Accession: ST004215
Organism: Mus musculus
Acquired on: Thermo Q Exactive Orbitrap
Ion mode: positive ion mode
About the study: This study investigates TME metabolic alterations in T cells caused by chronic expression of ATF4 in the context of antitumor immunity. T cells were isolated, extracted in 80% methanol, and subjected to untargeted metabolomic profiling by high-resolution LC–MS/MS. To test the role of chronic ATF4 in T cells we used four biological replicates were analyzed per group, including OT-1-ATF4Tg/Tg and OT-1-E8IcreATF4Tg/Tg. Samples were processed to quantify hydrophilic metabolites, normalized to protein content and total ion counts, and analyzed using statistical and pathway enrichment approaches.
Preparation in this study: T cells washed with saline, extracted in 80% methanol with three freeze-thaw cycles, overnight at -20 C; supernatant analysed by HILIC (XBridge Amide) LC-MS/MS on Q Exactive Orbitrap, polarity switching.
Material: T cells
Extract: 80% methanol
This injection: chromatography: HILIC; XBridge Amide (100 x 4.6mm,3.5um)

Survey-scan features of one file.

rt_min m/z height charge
21.81 216.1213 4.2e4 -
21.81 244.1903 2.6e4 -
21.90 187.0863 1.7e4 -
22.01 118.0827 2.2e4 -
22.04 152.0471 9.6e4 -
22.04 118.0820 2.4e4 -
22.08 198.2088 9.5e4 -
22.08 148.6565 3.0e4 -
22.16 296.3053 3.0e4 -
22.25 132.1205 2.0e4 -
22.34 132.0970 6.0e4 -
22.40 102.0662 1.7e4 -
22.46 168.1222 1.0e5 -
22.49 146.1590 8.5e4 -
22.55 168.1223 1.0e5 -
22.55 198.2088 5.9e4 2
22.55 146.1447 2.4e4 -
22.55 118.0826 2.2e4 -
22.58 132.0968 6.0e4 -
22.64 60.0575 2.0e4 -
22.76 146.1710 9.7e4 -
22.85 168.1222 9.9e4 -
22.85 60.0576 2.6e4 -
22.85 150.1275 2.0e4 -
22.85 193.0970 1.8e4 -
22.94 146.1757 2.5e4 -
22.94 118.0827 2.0e4 -
22.94 132.1203 1.9e4 -
22.97 148.6565 1.9e4 -
23.00 164.1279 2.1e4 -
23.03 146.1589 9.9e4 -
23.03 132.0967 5.6e4 -
23.03 146.1848 2.5e4 -
23.12 168.1217 8.6e4 -
23.12 132.0976 5.0e4 -
23.15 146.1457 2.4e4 -
23.45 83.0628 1.9e4 -
23.54 132.1207 1.9e4 -
23.60 146.1593 9.2e4 -
24.00 144.1018 1.9e5 1
24.18 178.1224 1.7e5 1
24.18 132.0967 3.9e4 -
24.18 192.1380 2.5e4 -
24.21 146.1590 7.2e4 -
24.21 168.1225 6.6e4 -
24.34 96.0443 1.5e5 -
24.34 144.0477 6.8e4 -
24.34 229.2022 5.3e4 -
24.34 182.1173 2.2e4 -
24.34 152.1280 2.2e4 -
24.34 180.1210 2.1e4 -
24.34 146.0714 1.7e4 -
24.37 161.0788 4.9e4 -
24.46 146.1854 2.0e4 -
24.46 146.1774 1.8e4 -
24.49 156.0806 5.9e4 -
24.52 179.1540 3.9e4 -
24.52 208.1329 1.9e4 -
24.55 132.0977 4.1e4 -
24.55 210.1120 1.8e4 -
24.58 228.1955 1.7e5 -
24.58 140.1068 5.5e4 -
24.58 266.1513 4.8e4 -
24.58 286.2484 4.5e4 -
24.58 154.1224 3.6e4 -
24.61 150.1123 1.5e5 -
24.61 444.3311 1.2e5 1
24.61 400.3048 1.2e5 1
24.61 488.3576 1.0e5 1
24.61 230.2474 7.6e4 -
24.61 165.1384 7.1e4 -
24.61 532.3840 6.3e4 1
24.61 145.0759 5.4e4 -
24.61 290.2684 5.1e4 -
24.61 394.3518 5.0e4 -
24.61 196.1329 4.6e4 -
24.61 380.3362 4.2e4 -
24.61 350.3257 4.1e4 -
24.61 258.2788 3.6e4 -
24.61 273.2534 3.4e4 -
24.61 336.3100 3.0e4 -
24.61 424.3625 3.0e4 -
24.61 356.2788 3.0e4 -
24.61 482.4045 3.0e4 -
24.61 408.3676 2.8e4 -
24.61 272.2579 2.7e4 -
24.61 250.1774 2.7e4 -
24.61 468.3889 2.4e4 -
24.61 208.1693 2.1e4 -
24.61 399.2498 2.1e4 -
24.61 216.1954 2.1e4 -
24.61 151.0614 2.0e4 -
24.61 166.1224 2.0e4 -
24.61 512.4146 1.9e4 -
24.61 170.1538 1.9e4 -
24.61 237.1957 1.8e4 -
24.61 556.4400 1.8e4 -
24.61 259.2376 1.8e4 -
24.64 125.1072 2.4e5 -
24.64 137.1072 1.9e5 1
24.64 123.0996 1.0e5 -
24.64 105.0698 8.4e4 -
24.64 159.0915 4.7e4 -
24.64 195.1853 4.2e4 -
24.64 201.1383 3.0e4 -
24.64 184.1330 2.8e4 -
24.64 164.1069 2.6e4 -
24.64 189.2039 2.4e4 -
24.64 198.1486 2.3e4 -
24.64 160.0866 1.9e4 -
24.64 188.1180 1.7e4 -
24.67 181.1697 3.3e4 -
24.67 154.1588 2.2e4 -
24.67 154.1054 1.7e4 -
24.70 274.2736 1.8e5 1
24.70 246.2424 1.1e5 1
24.70 106.0684 8.2e4 -
24.70 438.3782 4.2e4 -
24.70 364.3413 2.8e4 -
24.70 452.3936 2.3e4 -
24.70 209.2009 2.0e4 -
24.73 195.1489 6.9e4 -
24.73 144.0806 5.3e4 -
24.73 152.1068 4.2e4 -
24.76 147.0914 3.7e4 -
24.76 108.0807 2.8e4 -
24.76 197.1646 2.6e4 -
24.76 121.0759 2.0e4 -
24.79 103.1229 1.4e5 -
24.79 83.0578 1.2e5 -
24.79 83.0562 5.2e4 -
24.79 175.1227 3.1e4 -
24.79 106.0456 2.9e4 -
24.79 526.4307 2.2e4 -
24.79 110.0963 1.8e4 -
24.79 191.1540 1.7e4 -
24.79 150.1275 1.7e4 -
24.82 218.2111 1.7e5 1
24.82 152.1432 1.0e5 -
24.82 144.1381 4.8e4 -
24.82 83.0514 4.5e4 -
24.82 167.1540 4.4e4 -
24.82 163.1228 4.1e4 -
24.82 139.0945 2.4e4 -
24.82 148.1159 2.4e4 -
24.85 153.1384 1.6e5 -
24.85 130.1225 7.0e4 -
24.85 163.0863 5.5e4 -
24.85 83.0684 5.3e4 -
24.85 146.0961 5.2e4 -
24.85 126.1105 2.3e4 -
24.85 214.2526 2.2e4 -
24.85 203.1176 1.9e4 -
24.85 207.1588 1.9e4 -
24.85 156.1211 1.8e4 -
24.85 168.1381 1.7e4 -
24.88 182.1901 2.9e5 1
24.88 188.2006 2.1e5 -
24.88 179.1176 1.9e5 -
24.88 130.1589 4.0e4 -
24.88 138.1276 2.5e4 -
24.88 135.0915 2.2e4 -
24.88 135.0551 1.8e4 -
24.91 160.0755 5.2e5 -
24.91 100.1120 4.2e5 -
24.91 133.0759 5.7e4 -
24.91 224.1852 4.7e4 -
24.91 173.1071 2.2e4 -
24.94 109.0760 2.3e5 -
24.94 103.0582 2.4e4 -
24.94 149.1071 2.1e4 -
24.97 407.3008 2.1e5 -
24.97 376.2580 2.1e5 -
24.97 449.3479 1.4e5 -
24.97 434.3121 1.3e5 -
24.97 768.5352 1.1e5 -
24.97 83.0690 7.5e4 -
24.97 414.2146 3.5e4 -
24.97 121.0162 3.0e4 -
24.97 463.3634 2.1e4 -
24.97 83.1400 1.8e4 -
24.97 227.1537 1.8e4 -
24.99 173.1283 1.3e5 -
24.99 87.0916 8.4e4 -
24.99 60.0810 5.6e4 -
24.99 71.0240 4.8e4 -
24.99 73.0760 2.1e4 -
25.00 84.0573 2.7e5 1
25.01 102.0549 4.3e5 -
25.01 140.0705 3.7e4 -
25.01 137.0789 2.3e4 -
25.02 76.0756 1.4e5 -
25.02 101.1153 3.7e4 -
25.02 236.1489 1.8e4 -
25.03 83.0576 2.4e5 -
25.04 110.0600 1.8e5 -
25.04 91.0946 6.6e4 -
25.04 119.0603 2.6e4 -
25.04 147.0762 2.5e4 -
25.04 98.0793 1.9e4 -
25.05 182.1366 1.9e5 -
25.05 144.9820 4.0e4 -
25.05 166.1051 3.6e4 -
25.05 141.1384 2.8e4 -
25.05 75.0935 1.9e4 -
25.05 120.1018 1.9e4 -
25.06 100.1119 5.1e5 -
25.06 114.1276 1.0e5 -
25.06 156.1381 9.0e4 -
25.06 85.0839 5.9e4 -
25.06 132.0966 4.2e4 -
25.06 238.0989 2.5e4 -
25.06 83.0408 2.2e4 -
25.06 188.9573 2.0e4 -
25.08 190.9570 1.9e4 -
25.09 146.9801 2.3e4 -
25.10 192.1592 4.0e4 -
25.11 118.1225 3.2e5 -
25.11 240.1800 6.3e4 -
25.11 226.1641 4.6e4 -
25.11 190.1434 2.1e4 -
25.15 376.2577 3.4e5 -
25.15 769.5380 1.1e5 -
25.15 408.3040 5.6e4 -
25.16 552.6071 1.1e5 1
25.16 432.2370 8.5e4 -
25.16 89.0788 5.6e4 -
25.16 70.0481 3.3e4 -
25.16 119.1259 2.0e4 -
25.17 83.0578 2.2e5 -
25.17 83.0515 7.0e4 -
25.17 132.1209 2.1e4 -
25.18 768.5346 2.8e5 -
25.18 407.3006 2.5e5 -
25.18 449.3476 2.1e5 1
25.18 83.0686 5.4e4 -
25.21 141.1132 2.4e4 -
25.24 140.0699 2.7e4 -
25.25 132.0968 4.6e4 -
25.25 191.1005 2.1e4 -
25.25 203.1582 1.9e4 -
25.26 580.6377 7.7e4 -
25.26 300.2009 2.0e4 -
25.28 227.1749 6.7e4 -
25.28 172.1077 1.7e4 -
25.29 291.9934 3.4e4 -
25.31 81.0422 7.5e4 -
25.33 376.2578 1.7e5 1
25.33 768.5348 1.5e5 -
25.33 422.3195 7.5e4 -
25.34 81.0470 1.4e5 -
25.34 95.0633 3.8e4 -
25.34 394.3515 1.8e4 -
25.35 108.0680 3.4e5 -
25.35 124.0820 2.6e4 -
25.38 132.1206 2.3e4 -
25.38 232.1460 1.7e4 -
25.39 421.3165 2.9e5 -
25.39 376.2580 2.2e5 -
25.39 768.5349 1.8e5 -
25.39 407.3007 1.2e5 -
25.39 184.1330 1.7e4 -
25.40 83.0686 6.9e4 -
25.42 83.0517 8.3e4 -
25.42 132.1127 2.1e4 -
25.43 85.0606 2.1e4 -
25.44 95.0578 5.0e4 -
25.44 230.1299 1.8e4 -
25.45 202.1798 8.4e4 -
25.45 132.0969 7.5e4 -
25.45 132.0968 5.6e4 -
25.45 83.0707 2.9e4 -
25.46 60.0810 1.9e4 -
25.46 142.0973 1.9e4 -
25.46 191.1005 1.8e4 -
25.47 376.2578 2.4e5 -
25.47 768.5350 1.6e5 -
25.48 83.0398 4.0e4 -
25.48 249.1707 1.7e4 -
25.48 272.2327 1.7e4 -
25.49 83.0803 3.9e4 -
25.50 83.0685 1.1e5 -
25.50 124.0823 3.5e4 -
25.50 81.0528 2.5e4 -
25.50 129.1385 2.0e4 -
25.51 141.1132 1.9e4 -
25.51 93.0447 1.8e4 -
25.51 203.1175 1.7e4 -
25.52 82.0525 3.7e5 -
25.52 154.1084 2.8e4 -
25.52 201.1019 2.2e4 -
25.52 166.1336 2.1e4 -
25.52 187.1074 1.8e4 -
25.52 148.1159 1.7e4 -
25.53 83.0576 3.1e5 -
25.53 106.0524 5.7e4 -
25.53 158.1173 2.4e4 -
25.53 207.1592 1.9e4 -
25.54 118.0904 1.8e4 -
25.55 376.2581 2.4e5 -
25.55 407.3008 1.5e5 -
25.55 768.5340 1.3e5 1
25.55 449.3479 8.2e4 -
25.55 83.0690 8.0e4 -
25.55 422.3201 7.5e4 -
25.55 434.3114 5.0e4 -
25.55 255.1236 1.9e4 -
25.56 246.2424 1.8e4 -
25.57 132.1123 2.1e4 -
25.59 209.1111 1.9e4 -
25.61 84.0573 3.2e5 -
25.61 214.1545 1.7e4 -
25.62 103.0864 2.0e4 -
25.62 155.1289 1.9e4 -
25.62 172.1078 1.8e4 -
25.62 121.0589 1.8e4 -
25.63 93.0447 1.7e4 -
25.64 83.0580 3.0e5 -
25.64 124.0823 4.8e4 -
25.64 227.1581 1.9e4 -
25.65 132.1203 2.1e4 -
25.66 83.0698 4.4e4 -
25.66 154.1084 3.0e4 -
25.67 83.0701 4.3e4 -
25.68 152.1067 1.9e4 -
25.69 83.0685 9.9e4 -
25.69 132.0966 7.2e4 -
25.69 86.0234 1.9e4 -
25.69 146.0921 1.8e4 -
25.69 83.0437 1.7e4 -
25.70 81.0481 3.2e4 -
25.70 218.1494 2.2e4 -
25.70 103.0864 1.9e4 -
25.72 149.1071 1.7e4 -
25.73 81.0528 3.3e4 -
25.74 124.0830 4.0e4 -
25.74 132.1200 1.7e4 -
25.75 83.0516 1.0e5 -
25.75 83.0689 8.0e4 -
25.75 300.2010 2.1e4 -
25.76 83.0656 8.4e4 -
25.76 132.1127 2.8e4 -
25.76 81.0499 1.8e4 -
25.77 132.1322 1.9e4 -
25.78 414.2146 7.3e4 -
25.78 172.1077 1.9e4 -
25.79 84.0573 3.4e5 -
25.79 164.1179 1.8e4 -
25.79 140.1180 1.8e4 -
25.80 202.9690 2.0e4 -
25.80 95.0497 1.8e4 -
25.81 132.0846 2.0e4 -
25.82 205.1696 4.7e5 1
25.82 376.2580 3.8e5 1
25.82 421.3164 3.6e5 -
25.82 768.5349 2.5e5 1
25.82 191.1539 2.0e5 -
25.82 407.3006 1.4e5 -
25.82 414.2144 1.1e5 -
25.82 449.3475 1.0e5 -
25.82 434.3117 1.0e5 -
25.82 186.9950 2.0e4 -
25.83 249.1704 1.8e4 -
25.83 242.1494 1.8e4 -
25.84 132.0971 6.6e4 -
25.84 118.0901 1.8e4 -
25.85 242.1857 2.2e4 -
25.85 129.1384 1.7e4 -
25.86 83.0403 3.1e4 -
25.86 273.1535 2.4e4 -
25.86 121.0588 1.9e4 -
25.86 209.1109 1.7e4 -
25.90 84.0573 3.5e5 -
25.90 124.0913 3.5e4 -
25.95 376.2578 1.3e5 -
25.95 132.0969 7.3e4 -
